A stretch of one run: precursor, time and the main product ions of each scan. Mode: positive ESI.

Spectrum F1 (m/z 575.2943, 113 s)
ms2:
  70.0702: 18
  98.0635: 14
  120.0827: 52
  126.0587: 10
  188.1132: 8
  189.1318: 12
  195.1096: 24
  198.1259: 11
  213.1306: 8
  216.0940: 12
  217.1337: 77
  226.1207: 53
  227.1096: 9
  234.1112: 21
  244.1277: 27
  245.1288: 36
  287.1058: 7
  296.1225: 8
  301.1035: 8
  313.1562: 8
  314.1347: 11
  331.1630: 70
  367.3675: 8
  414.2133: 10
  420.6800: 8
  428.2166: 100
  429.2226: 11
  557.2602: 9

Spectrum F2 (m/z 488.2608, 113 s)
ms2:
  70.0677: 6
  84.0494: 4
  120.0847: 23
  147.0799: 25
  160.1201: 5
  167.0855: 6
  182.0464: 9
  184.0701: 5
  201.1232: 5
  212.1047: 5
  217.1366: 44
  218.1393: 6
  226.1175: 9
  227.1104: 8
  229.1584: 38
  237.1038: 5
  241.0855: 6
  244.1321: 100
  245.1266: 23
  258.1070: 6
  259.0988: 5
  261.1335: 5
  318.1389: 5
  341.1844: 66
  342.1916: 7
  359.1914: 7
  373.1762: 7
  392.1826: 5

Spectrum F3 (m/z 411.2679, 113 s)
ms2:
  70.0672: 7
  86.0971: 5
  116.0711: 10
  117.0745: 5
  119.0413: 2
  130.0500: 9
  134.0709: 2
  136.0791: 6
  140.0778: 3
  143.1221: 9
  147.0771: 31
  171.1498: 17
  172.1540: 3
  199.1395: 5
  211.1404: 3
  213.1253: 100
  214.1274: 13
  215.1364: 3
  216.0871: 3
  227.1061: 15
  228.1119: 3
  229.1432: 3
  241.0855: 2
  244.1313: 80
  245.1304: 2
  253.0963: 3
  293.1531: 4
  340.1464: 2

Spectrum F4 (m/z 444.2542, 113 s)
ms2:
  70.0670: 17
  86.1032: 8
  99.0550: 6
  103.0593: 6
  129.1066: 9
  130.0489: 17
  131.0782: 5
  147.0754: 15
  150.0642: 6
  169.1304: 20
  171.0685: 6
  173.1337: 6
  174.1333: 7
  177.0727: 6
  185.1637: 9
  197.1270: 15
  199.1097: 17
  217.1096: 6
  227.1010: 14
  229.1566: 9
  230.1176: 38
  231.1055: 46
  237.1234: 6
  244.1310: 100
  245.1308: 14
  333.6765: 7
  340.0994: 6
  364.1736: 7

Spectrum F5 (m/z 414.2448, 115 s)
ms2:
  70.0698: 23
  72.0840: 3
  86.0988: 7
  116.0725: 15
  117.0813: 5
  120.0866: 3
  127.0868: 4
  130.0499: 7
  131.0547: 3
  140.0869: 4
  143.1171: 3
  147.0776: 11
  171.1497: 15
  172.1569: 5
  199.1617: 3
  213.1251: 100
  214.1269: 15
  215.1361: 5
  227.1031: 7
  229.1521: 8
  244.1311: 39
  245.1308: 4
  246.1354: 3
  258.1011: 3
  286.1640: 3
  304.1589: 3
  348.1392: 3
  396.2233: 3

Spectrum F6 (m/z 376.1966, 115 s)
ms2:
  70.0683: 39
  116.0699: 27
  120.0866: 9
  125.0755: 10
  136.0773: 100
  153.1047: 20
  155.0787: 21
  167.0818: 10
  177.0300: 12
  181.0917: 25
  183.0714: 10
  199.1094: 12
  229.1567: 39
  233.1269: 82
  234.1338: 13
  239.1418: 27
  244.1417: 10
  248.1733: 10
  261.1230: 9
  267.1414: 20
  268.1581: 21
  279.1317: 11
  294.1784: 16
  304.1456: 10
  312.1936: 34
  313.2013: 22
  325.3225: 10
  368.1332: 9

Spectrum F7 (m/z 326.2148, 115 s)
ms2:
  70.0627: 5
  84.0472: 4
  86.0954: 9
  116.0682: 13
  124.0511: 4
  152.0774: 3
  154.0804: 4
  155.0789: 4
  169.1148: 3
  172.0492: 6
  181.0984: 3
  183.1528: 8
  184.1476: 5
  190.0345: 16
  209.1074: 3
  211.1494: 6
  213.1258: 100
  214.1264: 19
  215.1346: 6
  229.1590: 3
  235.1211: 4
  244.1609: 4
  256.1489: 7
  273.1630: 5
  275.1894: 5
  293.1200: 3
  303.1903: 4
  312.1118: 4

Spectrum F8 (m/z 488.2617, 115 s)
ms2:
  70.0691: 9
  88.0435: 7
  120.0830: 19
  130.0831: 6
  147.0792: 18
  171.0717: 14
  181.0865: 6
  182.0432: 22
  199.0819: 7
  215.1415: 6
  217.1353: 54
  229.1565: 100
  230.1554: 7
  240.0965: 8
  241.0969: 7
  244.1317: 92
  245.1269: 35
  246.0440: 8
  249.1382: 6
  258.1113: 6
  261.1205: 14
  263.0712: 7
  270.8817: 7
  292.1278: 8
  341.1842: 96
  342.1916: 17
  343.1950: 6
  392.1695: 7

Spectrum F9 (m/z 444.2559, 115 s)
ms2:
  70.0691: 8
  86.0988: 9
  96.0584: 3
  116.0285: 3
  130.0510: 15
  147.0767: 30
  155.0824: 3
  163.0691: 3
  173.1269: 22
  174.1461: 3
  183.1543: 3
  185.1653: 4
  197.1357: 3
  198.1270: 4
  199.1089: 6
  212.1067: 6
  213.1312: 4
  215.1415: 4
  226.1171: 4
  227.1024: 19
  230.1221: 7
  231.0986: 15
  244.1306: 100
  245.1261: 9
  312.6863: 3
  315.1709: 3
  332.1874: 3
  358.2131: 3

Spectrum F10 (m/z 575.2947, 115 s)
ms2:
  71.0649: 8
  115.0898: 6
  116.0903: 6
  120.0839: 13
  126.0589: 6
  148.0873: 7
  185.0596: 7
  198.1279: 12
  203.0930: 7
  205.1354: 6
  209.0890: 6
  213.1175: 7
  217.1326: 61
  226.1202: 26
  234.1111: 21
  243.1382: 12
  244.1381: 14
  245.1280: 49
  246.1333: 21
  313.1571: 9
  314.1446: 14
  323.1703: 6
  331.1631: 54
  428.2137: 100
  429.2193: 20
  466.2208: 6
  470.2390: 8
  471.2302: 8

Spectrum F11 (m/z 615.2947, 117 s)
ms2:
  129.1028: 10
  139.0911: 2
  150.0604: 9
  181.0987: 5
  195.1189: 4
  199.1079: 3
  209.0922: 11
  222.1201: 4
  223.1299: 3
  229.1576: 2
  240.1356: 13
  247.1130: 100
  248.1190: 11
  249.1084: 5
  258.1161: 2
  286.1400: 3
  323.1723: 4
  337.1872: 2
  340.1413: 3
  341.1825: 3
  351.1663: 8
  352.1668: 2
  358.1413: 4
  369.1809: 13
  370.1795: 4
  466.2313: 3

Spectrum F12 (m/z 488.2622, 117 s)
ms2:
  70.0691: 10
  116.0765: 7
  120.0843: 14
  126.0539: 8
  129.0732: 18
  147.0760: 31
  164.0390: 12
  171.0777: 25
  181.0983: 21
  182.0441: 15
  191.0996: 8
  195.1080: 7
  203.1045: 11
  213.1224: 11
  217.1355: 43
  227.1077: 7
  229.1562: 83
  239.0703: 7
  240.0978: 9
  243.1383: 9
  244.1308: 80
  245.1270: 23
  246.1323: 7
  263.0932: 12
  341.1820: 100
  356.1048: 10
  376.1909: 8
  427.2149: 10

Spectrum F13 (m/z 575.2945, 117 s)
ms2:
  70.0685: 26
  84.0413: 8
  120.0835: 18
  144.0660: 7
  147.0728: 10
  153.1087: 13
  175.1100: 7
  201.1472: 7
  212.1414: 8
  213.1278: 32
  216.1010: 21
  217.1339: 79
  218.1415: 22
  226.1151: 35
  229.1113: 11
  233.1191: 11
  234.1038: 8
  240.1161: 8
  241.0851: 7
  244.1307: 20
  245.1305: 77
  314.1349: 14
  331.1625: 58
  360.1457: 8
  392.2324: 7
  428.2129: 100
  429.2227: 23
  523.1888: 7

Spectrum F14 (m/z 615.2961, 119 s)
ms2:
  70.0691: 5
  84.0822: 4
  129.1030: 9
  150.0624: 10
  181.1003: 3
  195.1110: 3
  209.0910: 11
  222.1232: 10
  223.1114: 3
  229.1558: 6
  230.1115: 3
  240.1311: 12
  247.1130: 100
  248.1176: 9
  249.1100: 8
  258.1142: 4
  268.1281: 3
  286.1416: 7
  333.1517: 3
  341.1801: 3
  351.1680: 14
  352.1679: 3
  358.1531: 4
  368.1600: 4
  369.1775: 15
  370.1825: 7
  376.1501: 4
  466.2298: 3

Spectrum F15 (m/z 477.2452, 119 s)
ms2:
  136.0782: 6
  148.0562: 4
  150.0556: 21
  151.0619: 19
  152.0694: 7
  157.0973: 14
  168.0648: 18
  171.1142: 7
  183.1483: 5
  184.1179: 5
  187.1089: 5
  188.0342: 6
  214.0547: 24
  215.0572: 7
  217.1233: 13
  225.1178: 5
  228.1308: 5
  229.1552: 100
  230.1537: 13
  243.1381: 6
  245.1399: 8
  247.1181: 4
  249.0941: 7
  255.1093: 5
  281.0629: 7
  291.2676: 5
  304.0787: 5
  374.4129: 6

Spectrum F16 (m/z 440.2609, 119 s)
ms2:
  70.0711: 10
  86.0987: 7
  87.0119: 9
  94.0636: 6
  116.0696: 10
  167.0832: 33
  181.0984: 8
  183.1487: 35
  184.1127: 24
  195.0798: 8
  196.0618: 23
  197.0640: 6
  197.1310: 12
  211.1443: 23
  212.1065: 100
  213.0940: 17
  227.0873: 7
  229.1496: 21
  230.1212: 18
  231.1130: 13
  286.1613: 12
  309.1481: 7
  325.1898: 6
  326.1994: 15
  327.1690: 23
  340.1223: 9
  355.7200: 7
  376.1539: 11

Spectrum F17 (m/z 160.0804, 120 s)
ms2:
  77.0418: 11
  91.0590: 4
  95.0552: 3
  105.0482: 4
  108.0221: 3
  115.0598: 4
  117.0551: 5
  117.9980: 3
  118.0657: 3
  119.0481: 4
  120.0446: 4
  130.0714: 3
  132.0781: 4
  137.1136: 3
  140.0436: 3
  142.0676: 8
  144.0559: 5
  145.0546: 4
  158.0617: 7
  160.0771: 100

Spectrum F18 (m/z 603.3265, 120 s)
ms2:
  129.9333: 5
  136.0770: 8
  137.0790: 5
  147.0802: 9
  169.1341: 10
  197.1274: 28
  203.1100: 6
  213.0841: 6
  227.1026: 9
  229.1584: 8
  231.0959: 4
  233.1288: 7
  244.1298: 100
  245.1287: 17
  261.1242: 7
  314.1984: 4
  315.1821: 4
  326.1664: 7
  330.6903: 5
  333.2220: 4
  358.1653: 4
  360.1996: 5
  407.1927: 8
  408.1915: 5
  476.2799: 5
  489.2492: 4
  504.2539: 5
  570.5789: 5

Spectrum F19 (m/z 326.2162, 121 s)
ms2:
  69.0697: 3
  70.0595: 4
  84.0763: 3
  86.0970: 12
  98.0613: 5
  116.0733: 20
  117.0793: 3
  120.0515: 2
  157.0935: 3
  167.1533: 2
  168.1544: 3
  172.0408: 4
  177.0638: 2
  183.1480: 9
  184.1475: 2
  185.1632: 10
  190.0307: 3
  211.1415: 5
  213.1249: 100
  214.1270: 15
  215.1372: 9
  229.1598: 11
  276.1696: 2

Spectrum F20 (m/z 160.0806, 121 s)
ms2:
  77.0388: 18
  89.0389: 13
  91.0561: 48
  104.0514: 17
  105.0440: 28
  115.0555: 21
  117.0609: 100
  118.0705: 35
  119.0689: 30
  129.0411: 16
  130.0641: 20
  131.0764: 20
  132.0552: 32
  133.0835: 20
  134.0780: 12
  140.0473: 19
  142.0761: 14
  143.0655: 17

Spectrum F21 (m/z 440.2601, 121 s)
ms2:
  70.0690: 10
  116.0723: 11
  120.0865: 8
  126.0589: 7
  167.0835: 19
  168.0883: 9
  169.1312: 10
  183.1521: 19
  184.1126: 32
  185.1001: 6
  195.0773: 19
  196.0630: 40
  211.1452: 17
  212.1066: 100
  213.0893: 28
  229.1537: 25
  230.1132: 23
  264.1288: 9
  289.1284: 6
  300.1650: 7
  308.1528: 12
  309.1457: 11
  310.1363: 12
  325.1850: 6
  326.2014: 11
  327.1624: 23
  329.1734: 9
  343.2034: 11

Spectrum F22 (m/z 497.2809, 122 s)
ms2:
  127.0908: 15
  155.0833: 34
  159.1051: 7
  192.1203: 7
  203.0591: 7
  213.0943: 8
  226.1230: 8
  227.0791: 11
  230.1135: 100
  237.1130: 7
  241.1677: 9
  245.1216: 9
  246.0788: 8
  269.1533: 7
  275.0834: 9
  295.1163: 10
  334.1766: 7
  341.2135: 12
  343.1853: 9
  350.2471: 7
  356.1528: 8
  365.1830: 7
  373.1604: 9
  376.6979: 8
  401.1441: 9
  476.1963: 8
  477.1565: 7
  481.2448: 10

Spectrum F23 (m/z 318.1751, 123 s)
ms2:
  70.0677: 17
  84.0834: 15
  86.0987: 5
  98.0614: 8
  110.0721: 12
  120.0862: 13
  125.0726: 24
  129.1026: 11
  130.0858: 8
  135.0901: 11
  137.0689: 6
  147.1146: 17
  153.1043: 35
  154.1041: 5
  169.0981: 7
  173.1254: 16
  181.1002: 26
  203.1204: 8
  217.1325: 5
  218.1303: 8
  219.0671: 5
  227.1178: 41
  228.1216: 9
  244.1662: 37
  254.1318: 6
  255.1161: 15
  300.1722: 100
  301.1719: 37

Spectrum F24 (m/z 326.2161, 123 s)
ms2:
  70.0683: 17
  71.0649: 5
  72.0815: 10
  84.0822: 7
  86.0998: 21
  101.0705: 5
  115.0214: 6
  116.0731: 24
  123.0804: 5
  132.1148: 6
  160.0876: 5
  167.1477: 5
  175.1185: 5
  181.1065: 13
  183.1523: 30
  184.1512: 7
  185.1630: 11
  190.0349: 9
  209.0921: 8
  213.0478: 7
  213.1246: 100
  214.1236: 10
  215.1410: 12
  224.0099: 6
  229.1586: 30
  259.1466: 6
  276.1667: 6
  322.1736: 11

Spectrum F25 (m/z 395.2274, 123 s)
ms2:
  84.0822: 11
  110.0727: 100
  120.0842: 13
  136.0759: 13
  155.0909: 51
  156.0965: 9
  167.0802: 7
  168.0967: 16
  176.0824: 14
  181.0984: 12
  192.1180: 7
  217.1203: 47
  218.1200: 13
  221.1035: 11
  226.1130: 7
  245.1122: 20
  249.0947: 40
  250.0986: 14
  266.1277: 74
  267.1276: 27
  285.0849: 9
  296.1653: 10
  300.1465: 10
  309.2020: 8
  314.1889: 7
  328.1331: 12
  340.2015: 10
  345.1510: 7

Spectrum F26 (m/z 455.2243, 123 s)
ms2:
  70.0691: 13
  102.0522: 5
  115.0898: 4
  116.0713: 8
  129.0774: 4
  150.0639: 7
  152.0773: 5
  167.0832: 14
  169.1372: 15
  181.1046: 12
  195.0822: 10
  211.1395: 11
  213.0895: 10
  214.1609: 5
  215.1404: 100
  225.1314: 9
  230.1087: 5
  239.1788: 4
  241.0764: 9
  244.1949: 4
  245.1092: 6
  260.1840: 4
  266.1502: 4
  281.0998: 4
  331.1542: 4
  358.1885: 4
  381.1898: 5
  402.2175: 4

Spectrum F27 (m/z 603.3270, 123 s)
ms2:
  136.0778: 7
  147.0765: 7
  148.0788: 2
  169.1337: 14
  197.1295: 16
  198.1432: 2
  227.1046: 9
  233.1273: 8
  244.1302: 100
  245.1343: 12
  261.1274: 4
  360.1926: 5
  407.1898: 5
  408.1957: 2
  504.2516: 5
  603.3195: 6

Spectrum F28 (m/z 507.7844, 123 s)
ms2:
  101.0759: 18
  110.0718: 42
  155.0948: 38
  169.1365: 16
  181.0984: 16
  183.1456: 15
  191.0849: 24
  208.1108: 22
  209.1018: 17
  212.1137: 18
  217.1192: 100
  218.1210: 19
  235.1252: 20
  237.1124: 39
  248.1153: 29
  249.0981: 25
  266.1266: 77
  272.1474: 19
  300.1432: 17
  314.1744: 100
  342.1944: 18
  345.1693: 51
  346.1552: 41
  363.1806: 56
  364.1776: 29
  446.2031: 17
  474.2090: 55
  491.2412: 19

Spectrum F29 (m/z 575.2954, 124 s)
ms2:
  120.0821: 32
  140.0776: 16
  195.1151: 14
  198.1213: 19
  212.1508: 11
  213.0986: 9
  215.1391: 21
  216.1337: 24
  217.1348: 71
  218.1436: 16
  226.1184: 22
  229.1497: 9
  230.1156: 43
  231.1160: 19
  234.1129: 20
  243.1345: 18
  244.1288: 21
  245.1269: 31
  266.1190: 9
  308.1157: 9
  314.1421: 15
  323.1852: 15
  331.1673: 65
  332.1518: 12
  428.2137: 100
  429.2113: 32
  465.1616: 9
  496.2663: 10

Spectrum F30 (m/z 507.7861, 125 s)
ms2:
  70.0698: 10
  110.0719: 26
  155.0911: 9
  181.0999: 7
  191.0815: 22
  192.0876: 9
  208.1120: 11
  217.1205: 100
  235.1135: 11
  237.1177: 11
  249.0999: 7
  266.1257: 20
  296.1673: 7
  314.1708: 51
  315.1768: 7
  327.1605: 7
  328.1812: 13
  328.6880: 10
  339.2065: 8
  345.1683: 22
  346.1575: 16
  363.1835: 32
  364.1820: 7
  448.2683: 10
  473.2243: 13
  474.2150: 32
  475.2112: 11
  491.2396: 10

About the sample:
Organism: Pseudomonas aeruginosa
Instrument: microTOF LC
This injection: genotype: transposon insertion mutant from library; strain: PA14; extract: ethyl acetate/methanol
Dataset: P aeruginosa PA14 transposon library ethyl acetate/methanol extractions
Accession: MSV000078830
